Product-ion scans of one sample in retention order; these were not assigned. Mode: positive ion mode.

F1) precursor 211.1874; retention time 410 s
211.188 100
86.114 11
154.105 9
98.084 5
183.190 5
114.113 4
179.177 3
155.186 3
97.120 2
97.077 2
164.102 2
165.121 2
184.179 2
194.154 2
205.943 2
153.106 1
166.158 1

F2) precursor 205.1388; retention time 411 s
188.108 100
146.090 29
118.088 17
159.122 12
189.114 9
144.108 6
205.137 5
170.096 5
130.090 4
143.100 4
147.091 4

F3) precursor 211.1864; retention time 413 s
211.187 100
86.113 17
183.187 8
154.104 6
114.112 5
138.152 4
98.077 3
138.179 3
127.123 2
154.085 2
209.166 2
154.127 2
97.121 2
153.093 2
130.089 2
139.157 2
195.140 2
110.085 2

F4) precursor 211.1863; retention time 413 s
211.186 100
86.112 14
183.186 6
114.115 4
98.077 4
138.158 3
127.112 3
154.103 2
153.146 2
84.097 1
153.100 1
110.094 1
183.152 1
193.174 1
134.995 1
155.188 1

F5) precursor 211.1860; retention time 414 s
211.186 100
98.079 11
86.111 8
183.184 8
154.103 6
155.184 4
138.152 4
195.115 2
153.120 2
129.009 2
153.089 2
184.187 2
173.076 2
166.153 2
123.105 2
176.106 2
102.964 2
84.095 1

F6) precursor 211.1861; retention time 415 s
211.186 100
86.114 18
183.180 10
98.077 8
167.190 5
154.110 4
138.155 3
156.187 3
127.107 3
86.098 3
152.097 2
99.038 2
166.149 2
114.115 2
164.171 2
87.101 1

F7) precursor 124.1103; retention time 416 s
124.110 100
116.995 10
96.059 4

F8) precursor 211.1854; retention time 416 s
211.185 100
86.112 24
183.185 15
154.106 10
138.153 10
98.079 9
194.167 5
184.191 3
194.119 3
99.113 2
158.066 2
188.145 2
192.112 2
193.169 2
119.099 2
207.026 2
155.107 1

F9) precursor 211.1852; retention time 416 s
211.185 100
86.113 15
98.078 7
183.181 2
132.069 1
138.163 1
165.170 1
184.191 1
154.100 1
155.179 1
87.115 1
166.155 1
83.096 1
114.114 1

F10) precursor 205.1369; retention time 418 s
188.106 100
146.088 39
118.087 22
144.108 18
189.111 14
115.076 11
159.120 9
143.099 8
170.093 7
205.140 6
147.093 5
142.089 5
130.090 4
132.104 4

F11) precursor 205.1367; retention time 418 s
188.106 100
146.088 43
118.088 21
143.099 13
159.123 11
189.111 11
144.109 8
132.106 7
170.093 6
130.091 5
147.091 4
115.073 4

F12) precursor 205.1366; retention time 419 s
188.106 100
146.089 30
118.087 16
189.111 10
159.123 9
143.099 8
117.079 6
115.076 6
130.087 6
205.138 5
132.105 5
147.091 4
142.091 4
144.101 4

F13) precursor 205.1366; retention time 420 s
188.107 100
146.088 41
144.108 18
118.087 17
189.111 16
143.098 15
159.123 14
115.076 9
205.137 7
147.093 7
117.079 6
132.109 6
142.092 5
170.093 5

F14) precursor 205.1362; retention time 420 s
188.106 100
146.087 29
189.109 13
159.122 9
118.087 9
132.106 8
205.139 7
144.105 5
170.094 4

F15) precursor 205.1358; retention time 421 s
188.106 100
146.087 21
118.086 11
189.109 9
132.106 6
144.108 4
143.101 4
142.095 4

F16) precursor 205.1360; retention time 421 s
188.106 100
146.087 21
118.087 14
189.109 14
132.105 10
144.108 7
159.124 6
205.135 6
142.090 5

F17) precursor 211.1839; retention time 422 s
211.183 100
86.111 24
154.101 8
138.154 7
114.110 7
98.077 6
183.184 6
155.188 5
111.078 4
141.126 3
166.118 3
139.160 3
87.117 2
140.171 2
99.110 2
155.101 2
192.136 2
148.141 2

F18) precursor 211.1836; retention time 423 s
211.183 100
86.113 12
98.077 10
114.111 6
154.100 6
183.184 3
171.146 3
194.202 3
166.153 2
83.072 2
184.190 2
87.114 2
156.178 2
120.053 2
167.190 2
140.171 2
138.146 2
139.160 2

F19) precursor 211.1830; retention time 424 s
211.184 100
86.113 22
154.100 7
98.079 6
138.151 4
138.137 3
155.186 3
183.177 3
209.168 3
174.140 2
117.114 2
166.149 2
131.024 2
125.095 2
139.156 2
87.112 2
137.095 2
143.014 1

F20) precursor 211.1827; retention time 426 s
211.183 100
86.112 11
98.077 6
114.111 5
154.102 5
184.189 5
138.150 4
183.184 4
155.185 4
86.098 3
99.071 2
192.126 2
123.138 2
139.106 2
169.123 2
153.083 2
171.146 2
193.169 1

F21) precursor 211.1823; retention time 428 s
211.182 100
86.111 26
138.152 9
98.075 7
183.183 6
154.101 5
127.108 4
97.081 2
168.102 2
123.107 2
136.099 2
185.199 2
139.158 2
185.101 2
114.106 2
166.155 2
126.013 2
195.110 2

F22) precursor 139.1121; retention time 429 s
139.109 100
121.097 23
118.102 8
94.084 8
109.091 6
95.075 6
111.075 6

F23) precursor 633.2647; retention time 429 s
633.263 100
225.087 15
357.135 9
373.163 8
299.111 5
374.166 5
355.134 5
360.092 5
287.059 4
226.086 4
223.105 4
285.054 4
233.166 4
301.120 4
302.113 4
431.163 4
284.085 3
184.926 3

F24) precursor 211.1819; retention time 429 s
211.183 100
183.183 16
86.112 10
153.094 6
98.076 6
114.113 6
123.108 3
110.080 3
184.184 3
139.151 2
194.035 2
194.138 2
115.097 2
138.151 2
166.152 2
87.057 2
97.091 2
153.123 2

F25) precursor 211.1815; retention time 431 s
211.182 100
98.077 16
86.111 11
114.112 10
154.100 7
138.152 6
183.178 5
155.181 4
111.106 3
169.108 3
196.150 3
127.110 3
140.168 2
115.117 2
153.088 2
87.110 2
126.097 2
97.078 2

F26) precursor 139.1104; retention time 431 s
139.109 100
121.097 35
116.990 13
96.083 12
122.103 8
96.911 8
119.972 7
108.073 7
120.066 7
109.086 7
118.988 6
126.990 5

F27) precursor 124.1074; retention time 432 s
124.108 100
106.090 13
93.975 7
105.052 6
83.062 5
79.067 5

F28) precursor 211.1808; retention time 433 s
211.181 100
86.110 13
183.179 9
114.113 9
154.099 5
138.151 5
98.078 4
123.140 3
112.133 3
127.104 2
192.139 2
167.157 2
181.063 2
137.104 2
151.099 2
168.133 2
139.151 1
153.093 1

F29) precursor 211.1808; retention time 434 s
211.180 100
86.110 11
183.180 7
87.114 5
98.074 5
155.177 4
113.089 3
127.085 2
131.085 2
193.106 2
195.144 2
138.145 2
164.098 2
155.103 2
123.101 2
96.910 2
184.174 2
185.195 2

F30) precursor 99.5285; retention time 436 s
97.026 100
88.018 25
88.037 12
98.022 12

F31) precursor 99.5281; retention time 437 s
97.025 100
79.011 25
98.020 18
88.019 14
74.947 9

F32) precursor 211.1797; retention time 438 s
211.180 100
98.075 18
114.111 8
86.107 7
138.148 6
165.167 3
183.179 3
155.108 3
83.101 3
154.097 2
153.167 2
155.179 2
110.079 2
126.102 1
167.172 1
156.991 1

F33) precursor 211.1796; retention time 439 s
211.179 100
86.110 24
183.182 14
154.100 9
114.103 4
127.110 4
165.160 4
125.072 3
172.126 3
192.090 3
165.120 3
195.118 3
139.160 2
87.112 2
98.076 2
93.972 2

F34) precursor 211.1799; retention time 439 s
211.179 100
98.075 22
86.111 20
138.153 6
137.092 4
93.084 4
114.110 4
154.099 4
168.100 4
168.167 3
129.067 3
192.056 3
182.167 2
140.068 2
82.084 2
155.112 2

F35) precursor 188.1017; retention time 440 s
188.101 100
146.084 37
118.080 20
127.071 10
140.010 9
145.108 9
149.094 9
147.086 8
116.064 7
91.068 7
119.083 7
143.099 7
151.054 7
146.057 6
115.072 5
151.095 4

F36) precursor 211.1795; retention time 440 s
211.179 100
86.111 19
98.077 10
154.098 8
114.112 5
165.170 5
183.182 4
155.181 3
125.066 3
184.187 3
189.113 3
168.147 2
139.152 2
157.031 2
138.153 2

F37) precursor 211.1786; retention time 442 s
211.177 100
86.109 16
114.112 10
183.176 9
98.080 7
154.100 7
138.150 7
155.177 5
112.094 3
97.113 2
195.150 2
164.081 2
153.092 2
110.074 2
194.952 1

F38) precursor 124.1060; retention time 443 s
124.106 100
115.987 12
116.989 11
79.057 10
97.091 9
80.062 9

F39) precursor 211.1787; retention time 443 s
211.179 100
98.075 12
86.107 7
114.109 6
183.177 5
138.147 3
154.093 2
97.078 2
167.040 2
87.110 2
137.092 2
185.158 2
122.107 2
127.070 2
167.178 2
154.112 2
184.188 1
118.978 1

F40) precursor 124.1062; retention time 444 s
124.105 100
83.074 12
84.971 7
106.093 4

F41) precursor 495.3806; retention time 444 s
495.381 100
173.032 3
84.091 3
245.175 3
113.080 3
244.028 3
129.122 3
215.154 3
84.974 3
170.125 2
377.786 2
284.138 2
166.150 2
490.052 2
285.943 2
149.970 2
213.100 2
223.165 2

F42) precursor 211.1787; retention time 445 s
211.178 100
86.108 17
183.172 6
114.110 5
185.194 5
98.077 4
124.094 3
87.115 3
155.174 3
166.143 3
123.068 3
154.100 2
152.100 2
180.094 2
147.080 2
197.141 2
86.072 2
84.091 2

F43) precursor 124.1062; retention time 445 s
124.105 100
106.082 7
83.072 6
107.074 3
119.975 3

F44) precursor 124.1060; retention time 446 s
124.106 100
83.063 12
84.053 10
106.087 10
82.078 9
119.982 6

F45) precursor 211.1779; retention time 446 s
211.178 100
86.107 12
183.177 10
98.073 8
114.111 8
156.163 5
154.092 4
138.150 4
95.101 2
110.091 2
115.100 2
165.092 2
85.112 2
155.176 1

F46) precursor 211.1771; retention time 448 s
211.176 100
86.108 14
98.074 7
97.079 2
110.079 2
183.176 2
136.098 2
167.097 2
166.147 2
185.204 2
193.187 2
154.095 2
114.110 2
135.134 2
150.090 1

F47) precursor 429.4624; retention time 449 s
109.118 100
110.121 11
127.127 10
393.438 5

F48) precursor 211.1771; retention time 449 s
211.176 100
86.111 16
98.073 11
183.175 9
138.147 7
194.147 6
127.106 5
154.098 5
114.106 4
155.177 4
79.068 4
184.184 4
169.094 3
153.093 2
184.983 2
87.112 2

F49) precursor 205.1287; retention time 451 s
188.099 100
146.082 19
159.113 11
144.105 11
189.100 11
118.086 8
143.096 5
115.068 4

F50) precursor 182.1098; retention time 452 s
182.108 100
153.160 19
83.022 11
117.980 11
121.093 9
126.094 9
140.093 8
157.176 8
155.140 7
157.090 7
157.991 7
141.122 7
148.983 6
154.097 6
164.107 6
164.082 6
138.082 4

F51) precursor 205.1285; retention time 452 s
188.098 100
146.081 21
205.125 12
144.102 11
143.095 9
189.098 8
147.086 8
159.116 7
118.072 7
115.069 7
132.091 5
155.107 5
170.067 4

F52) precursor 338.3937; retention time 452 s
338.394 100
321.362 20
83.097 18
97.114 17
303.357 16
95.098 15
111.135 14
322.370 14
121.115 12
142.145 12
170.180 11
149.154 10
156.162 10
111.098 9
212.234 9
323.366 8
100.091 8
153.143 8

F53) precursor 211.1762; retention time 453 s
211.175 100
86.107 19
98.075 10
183.172 7
155.182 5
138.151 3
166.139 3
87.112 3
114.109 3
154.094 2
127.100 2

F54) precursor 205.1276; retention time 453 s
188.100 100
118.083 40
146.081 26
159.116 22
117.079 19
189.103 12
143.094 11
120.091 9
140.065 8
146.102 8
119.088 7
189.134 7
130.079 6
170.089 6
74.945 5
132.105 5
188.028 5
126.075 5

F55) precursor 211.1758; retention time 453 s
211.176 100
86.110 15
154.096 7
183.176 5
155.174 5
98.080 3
87.111 2
138.146 2
86.092 2
163.121 2
165.087 2
167.179 2
170.219 2
185.197 2

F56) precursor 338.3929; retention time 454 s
338.394 100
321.367 22
303.351 11
97.115 11
128.125 10
111.132 8
322.372 6
109.116 6
125.151 6
163.167 6
83.098 6
198.221 5
226.250 5
139.131 5
121.115 4
114.109 4
149.154 4
95.096 4

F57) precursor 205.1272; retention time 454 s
188.099 100
146.082 45
144.100 28
118.083 26
142.086 16
132.099 12
130.082 12
117.093 10
189.102 8
159.116 7
180.947 7
127.072 5
117.074 5
115.072 5
170.090 5
147.071 4

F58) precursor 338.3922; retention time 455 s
338.392 100
303.355 25
321.362 24
97.115 11
151.170 10
86.076 10
156.106 10
282.322 10
211.236 8
81.073 7
322.385 7
83.097 7
111.132 7
125.122 7
191.208 6
254.281 6
279.199 6
99.095 6

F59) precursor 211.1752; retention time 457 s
211.175 100
86.109 13
114.109 13
192.131 5
138.149 5
87.110 4
98.075 4
154.100 4
115.111 3
139.106 2
151.060 2
166.149 2
183.160 2
125.095 2
135.122 2
105.085 2
164.112 2

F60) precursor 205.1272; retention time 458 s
188.098 100
146.081 19
118.082 13
189.101 12
144.100 7
205.128 6
159.115 6
132.100 5
143.093 5

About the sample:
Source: Citrobacter freundii
Instrument: maXis 4G
Preparation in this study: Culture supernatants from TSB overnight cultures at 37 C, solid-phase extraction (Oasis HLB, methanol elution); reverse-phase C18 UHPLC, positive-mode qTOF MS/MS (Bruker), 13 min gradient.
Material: culture supernatant
Medium: tryptic soy broth
Extract: solid-phase extraction, methanol eluate
Project: AMG Bloom Attack
Tags: bacteria, cultures, bloom
